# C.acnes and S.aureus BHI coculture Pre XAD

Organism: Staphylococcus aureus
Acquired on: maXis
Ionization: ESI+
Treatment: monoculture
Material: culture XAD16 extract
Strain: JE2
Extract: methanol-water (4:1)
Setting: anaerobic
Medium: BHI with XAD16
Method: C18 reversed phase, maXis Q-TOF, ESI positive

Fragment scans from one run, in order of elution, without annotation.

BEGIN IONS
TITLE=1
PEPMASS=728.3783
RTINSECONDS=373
118.085 6
133.085 8
157.099 7
169.132 18
189.082 8
197.129 10
211.140 6
227.098 10
229.099 6
229.152 45
230.112 13
230.160 8
242.152 7
244.124 15
245.112 100
246.113 18
274.098 7
296.198 14
310.131 15
342.175 6
344.181 8
381.209 19
383.217 6
409.205 60
410.198 14
411.209 11
440.249 10
480.281 18
508.274 45
509.283 9
583.333 20
584.320 8
601.327 7
607.344 18
608.349 11
629.307 7
END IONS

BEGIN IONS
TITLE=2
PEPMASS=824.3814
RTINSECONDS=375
167.079 5
212.102 18
213.085 5
217.078 12
229.152 100
230.113 6
230.155 13
245.110 5
274.089 14
275.102 10
288.119 8
304.156 5
314.149 6
332.160 7
343.191 5
344.182 11
358.140 7
376.146 14
383.227 8
419.190 5
423.220 5
440.249 48
441.248 18
445.172 7
473.160 20
474.166 7
491.172 45
492.177 13
516.209 6
517.191 6
534.220 21
535.216 7
562.217 31
563.217 6
619.311 7
647.304 12
END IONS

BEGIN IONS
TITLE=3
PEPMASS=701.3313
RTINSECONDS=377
167.082 11
169.128 5
184.109 6
185.094 13
207.118 5
212.104 23
215.140 6
227.061 10
229.155 100
230.111 6
230.160 10
244.126 11
245.078 28
245.116 12
288.127 11
309.138 9
314.143 7
316.113 26
317.117 6
326.215 7
343.188 8
344.185 6
440.248 29
441.260 13
463.230 5
472.216 6
473.278 8
474.273 11
487.244 5
498.190 5
516.200 9
534.216 20
583.318 7
644.010 9
647.295 13
648.313 7
END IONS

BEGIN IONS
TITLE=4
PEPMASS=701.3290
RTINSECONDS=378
133.085 8
157.097 5
183.151 10
185.094 7
189.122 5
211.145 10
212.104 11
227.066 18
229.155 100
230.108 8
230.157 14
244.129 7
245.082 13
245.114 22
246.077 5
288.121 5
309.152 9
314.148 14
316.113 28
332.153 5
343.200 7
412.186 8
413.167 11
437.172 5
440.251 25
442.256 5
473.270 5
474.288 10
516.211 8
534.218 23
535.220 5
629.271 9
644.011 15
647.313 12
648.310 18
699.368 7
END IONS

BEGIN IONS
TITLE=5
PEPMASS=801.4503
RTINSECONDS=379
155.089 4
203.110 4
211.144 5
213.128 4
215.145 3
229.156 17
230.113 10
244.131 6
245.117 8
251.155 3
263.139 23
264.152 4
279.142 5
298.136 4
302.148 4
310.137 4
344.182 15
360.190 100
361.196 30
362.197 6
386.162 5
408.195 4
409.241 7
412.183 4
422.245 4
424.252 6
425.157 4
440.251 8
455.270 4
459.225 3
496.247 4
508.266 6
537.303 4
620.338 4
638.347 15
799.476 17
END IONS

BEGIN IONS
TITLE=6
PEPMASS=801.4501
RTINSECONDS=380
120.069 7
132.105 9
186.075 8
195.114 16
197.129 16
203.102 10
212.101 8
215.137 22
229.152 35
230.115 8
231.118 15
244.133 19
245.114 18
263.137 20
268.208 10
274.095 10
326.199 14
327.167 8
339.163 14
344.187 10
360.193 100
361.198 11
396.281 9
398.180 10
412.179 10
424.263 9
434.201 8
452.245 8
497.272 10
525.312 8
549.207 8
570.254 9
583.328 14
638.343 12
644.008 13
799.492 18
END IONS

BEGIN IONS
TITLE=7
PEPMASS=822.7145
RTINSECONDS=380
159.094 7
183.150 9
185.091 7
186.072 7
197.043 11
204.088 15
205.084 7
213.122 7
215.137 12
217.083 8
217.116 9
229.155 51
230.110 8
232.091 9
245.112 19
274.092 100
275.092 10
292.104 34
327.207 7
337.217 13
342.186 7
352.166 9
360.199 14
383.233 32
384.231 9
440.253 8
486.184 10
534.225 10
583.307 8
588.298 8
607.315 7
627.350 16
728.375 8
790.406 12
819.406 10
820.408 7
END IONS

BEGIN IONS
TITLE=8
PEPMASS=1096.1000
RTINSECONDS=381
101.074 5
213.123 8
227.102 8
229.155 9
230.110 8
244.123 12
245.115 15
337.208 5
342.161 5
344.179 100
345.187 18
376.186 8
454.230 14
472.245 7
489.216 5
494.217 7
519.288 8
583.328 11
585.320 9
590.356 5
625.343 5
638.341 10
753.375 5
827.412 6
827.456 6
835.459 7
848.461 8
926.499 22
927.493 17
928.505 5
933.520 6
948.478 20
949.482 10
950.479 8
950.530 5
1033.597 13
END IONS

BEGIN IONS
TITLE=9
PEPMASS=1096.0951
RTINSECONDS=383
204.085 12
215.147 9
227.097 8
230.116 6
244.129 10
245.109 31
246.124 9
274.085 14
292.120 9
308.163 8
308.201 9
326.197 7
344.176 100
345.181 14
355.157 7
383.231 7
455.226 9
455.260 14
472.249 6
489.278 7
506.228 8
507.215 9
555.342 6
583.319 15
584.314 14
606.300 7
638.353 20
759.378 7
827.429 7
848.454 8
926.501 21
927.496 10
948.478 13
949.494 12
1005.126 7
1096.103 6
END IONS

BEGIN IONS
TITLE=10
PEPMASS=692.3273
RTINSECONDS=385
133.086 7
167.077 5
195.114 8
212.102 20
217.131 6
227.067 56
227.107 5
228.073 5
229.155 96
230.111 5
230.154 6
245.113 100
246.117 16
270.112 10
298.103 19
308.199 5
314.152 5
326.172 7
342.182 11
343.189 7
355.161 6
406.197 13
409.245 6
427.271 9
440.254 18
441.252 8
455.260 13
472.294 8
473.286 6
534.217 24
566.284 6
583.321 38
584.331 10
638.347 12
639.357 5
647.303 8
END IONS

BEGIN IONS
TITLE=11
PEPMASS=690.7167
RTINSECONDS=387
101.069 5
120.079 6
133.085 9
177.112 13
183.115 6
185.093 7
209.093 5
212.105 17
227.067 32
229.156 61
230.159 7
244.132 6
245.115 100
246.121 8
270.110 7
298.102 22
308.166 5
308.190 5
314.148 8
342.176 16
355.167 5
406.197 9
440.255 14
455.262 6
456.272 6
472.292 11
486.270 6
534.215 10
583.326 28
584.333 9
585.327 5
620.346 7
638.355 12
639.354 6
647.302 6
682.400 7
END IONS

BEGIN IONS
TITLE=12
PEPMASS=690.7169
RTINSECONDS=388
120.082 10
133.085 30
175.102 7
177.110 14
183.112 9
184.105 10
191.124 7
212.102 16
227.069 25
229.154 72
230.152 6
239.134 7
245.112 100
246.112 10
298.104 11
308.196 10
309.141 9
314.151 10
314.187 6
342.181 21
343.184 8
384.144 6
406.193 14
440.251 19
441.248 8
455.256 13
464.179 7
472.284 6
486.266 7
534.219 10
537.299 10
583.329 25
584.332 8
620.342 10
638.353 14
639.351 7
END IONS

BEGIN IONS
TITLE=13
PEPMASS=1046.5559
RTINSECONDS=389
138.054 5
197.127 6
200.141 5
204.085 20
208.058 5
228.136 6
229.152 5
245.113 100
246.117 9
263.133 9
274.094 50
275.116 6
292.104 23
308.166 5
344.180 39
345.178 9
360.210 5
373.169 5
440.249 7
455.264 5
486.258 6
491.231 5
511.259 6
537.297 6
551.251 5
583.327 18
585.325 6
619.340 5
827.437 17
848.454 7
849.416 6
908.488 5
926.484 11
927.498 6
1025.573 6
1033.605 6
END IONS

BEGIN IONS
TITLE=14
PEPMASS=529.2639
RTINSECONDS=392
120.081 4
130.067 8
133.084 4
227.118 97
228.121 15
229.153 14
245.121 5
255.114 100
256.118 17
283.106 24
284.107 4
527.255 3
END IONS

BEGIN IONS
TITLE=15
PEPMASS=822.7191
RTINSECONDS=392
133.086 10
154.082 8
167.036 10
186.077 11
195.121 10
197.044 10
203.131 8
204.086 22
211.145 9
229.152 39
230.114 23
244.130 12
245.112 12
245.143 11
256.079 14
272.156 7
274.091 100
275.093 8
292.104 23
301.150 8
341.173 7
344.175 8
383.229 34
406.192 8
440.249 7
451.194 8
473.269 8
529.282 8
551.249 20
627.348 9
629.315 7
657.240 7
710.381 7
728.389 13
790.403 8
819.403 7
END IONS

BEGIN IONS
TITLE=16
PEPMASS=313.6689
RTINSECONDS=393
116.070 12
149.060 4
156.101 4
178.060 15
188.048 5
206.056 33
207.059 3
217.068 4
231.125 4
255.121 6
273.134 100
274.135 10
301.128 15
302.123 3
END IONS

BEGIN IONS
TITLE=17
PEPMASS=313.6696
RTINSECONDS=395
116.071 14
156.023 3
156.099 3
178.060 9
188.047 4
205.075 10
206.056 40
207.065 7
217.069 4
231.090 7
231.133 5
244.102 3
273.133 100
274.136 22
301.127 13
302.123 5
END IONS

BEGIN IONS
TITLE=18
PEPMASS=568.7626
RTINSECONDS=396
129.092 12
132.103 8
133.085 26
136.075 10
141.103 18
155.083 15
169.096 12
173.117 12
177.110 22
178.115 9
186.124 100
191.129 7
197.125 9
199.099 7
201.122 31
211.142 8
214.119 20
215.129 7
219.132 8
221.137 11
229.117 10
229.155 13
230.116 8
243.131 7
245.115 7
279.138 14
284.123 49
299.097 8
312.152 21
330.168 7
363.189 7
369.210 12
397.214 30
428.144 8
496.288 14
507.268 7
END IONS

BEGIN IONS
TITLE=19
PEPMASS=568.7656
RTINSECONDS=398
133.086 50
147.101 16
155.077 13
169.097 28
177.112 42
186.123 100
187.106 10
191.129 15
197.127 14
199.071 11
199.095 17
201.123 59
211.145 13
214.119 47
215.137 12
229.119 14
230.112 18
239.147 10
243.134 10
244.135 10
257.137 10
266.154 11
279.132 12
284.123 97
285.121 23
300.155 10
312.151 41
330.165 13
349.185 11
369.206 20
397.206 45
398.217 15
428.144 10
465.267 12
468.283 15
496.279 20
END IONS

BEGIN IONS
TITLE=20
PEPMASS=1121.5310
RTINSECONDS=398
131.069 1
195.110 2
214.120 2
229.156 4
230.114 4
244.127 2
245.113 4
294.146 2
295.118 2
326.200 2
337.218 3
340.272 2
359.161 3
365.218 2
366.220 2
367.220 2
373.173 3
392.165 3
516.230 2
554.209 2
583.331 2
594.321 3
595.321 6
596.333 3
682.210 2
700.300 3
733.333 2
751.430 2
827.430 3
838.446 2
926.516 3
1007.465 1
1104.482 8
1105.517 4
1106.502 3
1121.527 100
END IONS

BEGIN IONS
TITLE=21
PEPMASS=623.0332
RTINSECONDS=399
133.083 4
245.938 4
289.943 6
290.927 4
291.937 5
329.961 4
331.953 12
333.947 4
351.960 10
353.957 4
373.963 4
391.976 4
393.971 23
413.976 15
415.973 12
455.988 17
457.985 6
475.995 24
477.988 37
478.982 4
540.006 100
541.011 11
558.017 36
559.024 4
623.033 99
END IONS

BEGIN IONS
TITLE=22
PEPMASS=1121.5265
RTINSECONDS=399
227.102 3
229.154 6
230.117 3
244.122 5
245.114 7
337.222 6
338.222 3
344.185 8
345.196 4
361.201 4
365.219 11
366.225 5
395.267 3
409.193 3
454.227 3
455.283 4
468.238 3
470.244 3
583.320 8
584.337 5
594.306 9
594.344 7
595.327 5
597.287 3
616.294 3
617.328 4
642.312 3
703.312 3
749.404 3
823.683 3
905.316 3
926.505 3
1007.464 3
1104.500 9
1105.494 8
1121.525 100
END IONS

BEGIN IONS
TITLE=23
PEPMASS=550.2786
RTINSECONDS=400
124.081 5
127.082 6
133.085 27
134.088 5
136.076 8
147.105 5
154.093 5
155.082 35
177.115 20
183.147 26
184.121 5
191.123 7
195.123 9
197.131 8
199.094 15
200.133 5
211.145 8
213.089 11
224.139 7
230.114 100
231.116 6
234.116 9
235.155 8
252.134 19
263.141 5
319.173 5
331.169 8
337.225 57
338.227 9
349.183 4
359.162 36
360.178 5
365.221 18
390.243 5
494.000 5
506.236 10
END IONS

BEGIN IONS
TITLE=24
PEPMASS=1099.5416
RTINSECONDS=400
183.149 6
213.096 4
229.157 8
230.114 14
240.179 3
245.112 8
252.134 6
268.166 3
337.221 46
338.231 12
339.230 3
341.186 3
344.175 5
359.155 12
360.156 6
360.197 3
365.221 82
366.219 14
428.208 4
440.262 9
506.236 12
507.235 6
531.281 3
577.314 5
578.306 4
583.320 5
594.326 100
595.330 22
596.342 6
603.282 4
839.449 4
870.474 4
871.472 6
929.943 3
1020.578 4
END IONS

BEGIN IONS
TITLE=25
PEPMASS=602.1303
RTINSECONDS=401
102.069 25
129.091 12
131.088 11
133.085 84
134.091 10
146.098 9
147.101 19
149.085 10
151.085 11
161.117 12
173.098 20
177.113 100
191.127 20
197.135 13
200.102 8
201.115 10
202.117 9
215.136 12
221.130 9
229.154 30
235.157 14
245.143 13
246.141 15
263.145 13
297.196 9
301.160 8
331.164 9
332.135 9
377.213 10
389.213 9
393.204 8
407.216 8
421.235 10
481.287 10
495.279 8
567.337 12
END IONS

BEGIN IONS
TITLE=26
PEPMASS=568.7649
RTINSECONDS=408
103.077 11
117.092 12
131.068 10
131.089 20
133.086 100
134.090 10
141.106 15
146.094 11
147.103 17
169.097 18
173.126 12
177.111 67
178.114 14
186.123 60
187.127 11
191.124 20
195.114 17
201.125 12
205.141 11
209.126 34
214.119 15
227.101 18
230.116 27
261.121 11
263.146 12
284.124 39
306.185 12
312.156 20
342.182 11
369.217 21
397.207 17
398.208 11
421.242 11
479.277 10
496.272 15
523.311 11
END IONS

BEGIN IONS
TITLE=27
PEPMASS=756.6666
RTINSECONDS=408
129.089 5
131.082 5
133.085 21
151.080 6
153.103 6
168.108 6
173.117 6
176.034 13
177.112 16
178.114 5
186.109 8
191.128 8
199.107 8
199.179 6
201.123 5
227.099 17
229.121 7
229.157 7
230.161 7
235.154 8
244.098 5
245.114 12
253.148 5
264.098 8
267.132 25
326.175 7
344.180 100
345.186 15
346.178 5
360.196 5
375.140 9
383.226 9
414.198 15
490.158 14
669.411 5
754.270 5
END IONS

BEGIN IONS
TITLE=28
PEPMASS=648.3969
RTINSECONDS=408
129.090 6
131.088 7
132.102 7
133.086 62
134.090 7
153.101 7
175.096 9
177.111 41
182.123 7
187.112 6
191.132 12
197.128 6
202.118 6
217.113 6
219.123 10
221.140 23
222.131 6
226.150 6
229.159 14
237.167 5
239.141 7
244.130 100
249.172 6
301.158 5
309.183 21
315.181 6
326.207 5
363.192 6
376.190 7
389.217 6
407.234 5
509.295 7
597.355 8
611.363 7
627.365 7
646.277 5
END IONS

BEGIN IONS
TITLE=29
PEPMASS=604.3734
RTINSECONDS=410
102.067 10
109.069 7
129.090 15
131.068 10
131.090 8
132.100 10
133.086 100
146.092 11
147.100 31
153.104 8
168.099 9
173.095 13
173.113 16
177.113 75
183.149 11
191.126 22
199.091 19
202.117 8
217.125 14
221.141 24
231.141 7
235.156 9
236.156 10
239.145 10
246.141 10
327.198 10
331.171 8
341.213 8
375.168 9
403.222 8
421.250 13
433.245 8
465.270 12
509.288 9
567.330 9
597.337 11
END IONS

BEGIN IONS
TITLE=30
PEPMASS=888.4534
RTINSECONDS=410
155.080 9
183.149 4
200.130 4
217.132 5
227.102 5
229.155 66
230.157 4
236.137 4
245.133 5
270.148 5
286.178 28
337.223 5
344.183 7
345.186 5
359.157 26
360.159 6
365.224 6
383.227 100
384.232 16
473.271 3
END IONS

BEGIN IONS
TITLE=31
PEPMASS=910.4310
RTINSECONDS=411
102.056 1
133.088 2
177.118 2
183.146 2
197.129 2
211.142 2
216.100 2
229.156 6
230.115 3
244.128 2
245.124 1
263.141 2
286.178 1
344.181 1
383.228 3
405.212 5
428.215 2
440.257 2
471.144 1
493.181 1
504.244 1
509.241 2
510.186 1
511.216 1
536.237 2
571.226 1
611.350 1
639.293 2
649.333 4
724.395 1
734.281 1
775.830 1
797.342 6
798.354 7
834.472 1
910.432 100
END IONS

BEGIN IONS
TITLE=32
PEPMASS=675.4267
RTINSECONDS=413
133.085 12
177.110 7
545.295 6
628.331 3
656.328 4
673.352 100
END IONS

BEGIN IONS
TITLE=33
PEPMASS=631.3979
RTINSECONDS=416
101.058 7
129.091 12
131.089 15
133.085 100
138.094 9
146.094 8
147.103 21
151.085 14
153.098 7
171.101 7
173.097 15
173.118 12
177.112 85
180.104 7
187.114 8
190.120 7
191.127 31
197.130 9
199.101 8
221.140 12
229.154 12
233.128 8
235.155 11
243.123 7
244.129 10
261.144 8
264.125 9
265.171 9
279.178 8
301.156 8
349.182 7
461.281 7
465.273 7
477.277 7
495.283 7
625.385 8
END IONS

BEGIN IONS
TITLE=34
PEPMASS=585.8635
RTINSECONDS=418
101.061 12
103.072 12
129.090 11
133.085 100
146.094 10
147.101 22
157.082 8
158.093 10
166.087 8
175.097 18
177.112 67
187.113 8
191.128 26
199.092 23
200.103 7
205.141 15
211.148 9
217.119 15
221.135 13
235.156 16
239.142 7
244.129 12
244.150 8
249.176 7
283.176 7
289.160 7
297.191 9
301.162 10
389.219 7
421.238 9
435.257 7
509.292 12
523.302 15
536.315 8
558.018 14
567.329 12
END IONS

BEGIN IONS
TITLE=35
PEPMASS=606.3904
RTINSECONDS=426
102.067 14
103.073 11
127.075 12
132.105 14
133.085 100
134.090 10
147.100 22
160.105 11
173.101 15
174.119 10
175.097 11
177.113 56
180.107 11
182.118 14
187.113 10
191.128 17
199.094 14
202.123 10
206.140 12
215.121 10
221.135 18
224.135 13
229.157 14
235.154 13
244.128 10
245.121 17
263.183 16
280.150 14
360.206 10
376.196 11
377.215 10
393.199 9
523.302 10
567.336 12
583.336 10
597.341 11
END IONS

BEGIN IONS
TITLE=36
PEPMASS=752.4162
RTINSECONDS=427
101.065 17
129.102 27
133.085 59
147.114 13
159.091 12
161.116 12
175.094 12
177.112 33
187.144 20
189.085 12
191.127 15
199.181 14
200.104 27
201.124 50
213.066 12
227.176 12
229.117 28
231.080 100
235.156 11
244.094 36
248.106 50
284.159 17
285.162 11
286.142 30
298.102 14
315.129 34
341.128 26
342.198 16
359.139 28
385.210 13
456.156 26
457.137 21
474.167 61
475.174 16
523.324 14
587.250 29
END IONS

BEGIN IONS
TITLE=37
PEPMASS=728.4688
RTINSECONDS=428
101.061 19
117.093 8
120.082 10
131.067 9
131.087 9
132.105 8
133.085 100
147.102 30
148.104 9
157.088 11
161.120 15
173.111 12
175.096 26
175.118 21
177.113 69
178.115 10
187.108 14
191.128 41
199.095 9
205.140 15
213.109 8
215.130 10
217.145 9
221.134 10
229.150 14
235.151 19
244.124 11
246.143 9
265.172 8
277.136 13
279.188 9
283.176 10
303.181 10
327.197 11
433.238 8
567.339 9
END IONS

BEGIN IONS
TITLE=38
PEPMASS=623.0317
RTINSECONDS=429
125.992 4
133.085 5
287.946 4
289.943 8
290.929 4
291.938 5
311.947 5
329.958 4
331.954 12
333.950 4
351.958 8
352.944 4
353.955 6
373.963 5
393.969 23
411.981 4
413.977 13
415.972 15
455.990 17
457.981 6
475.994 24
477.990 40
540.006 96
541.007 12
558.019 34
559.020 5
623.033 100
END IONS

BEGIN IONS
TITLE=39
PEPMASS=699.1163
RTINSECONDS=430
101.060 11
102.068 16
103.076 10
127.076 9
129.090 35
130.096 8
131.097 10
133.085 100
143.106 8
147.083 8
147.101 40
165.089 8
173.097 10
173.114 17
175.093 8
175.128 11
177.111 90
178.115 10
180.099 9
187.113 8
191.127 31
199.093 10
213.110 8
215.130 13
221.139 25
229.152 20
235.156 14
239.144 9
244.131 21
245.112 8
283.172 13
293.194 12
309.189 8
369.249 9
383.205 9
622.027 20
END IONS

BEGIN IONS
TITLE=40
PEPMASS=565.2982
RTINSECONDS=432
101.070 4
102.068 6
133.060 5
133.087 18
145.088 4
177.112 23
191.127 12
193.098 100
194.102 12
198.123 5
199.093 8
205.141 5
213.085 4
213.112 6
221.092 41
222.095 8
226.118 47
227.126 6
230.113 92
231.117 16
238.167 5
242.148 5
243.131 5
249.170 7
318.145 5
339.206 12
440.254 5
446.203 16
447.201 4
447.254 4
448.216 4
451.220 5
468.244 17
469.242 5
472.294 4
559.285 10
END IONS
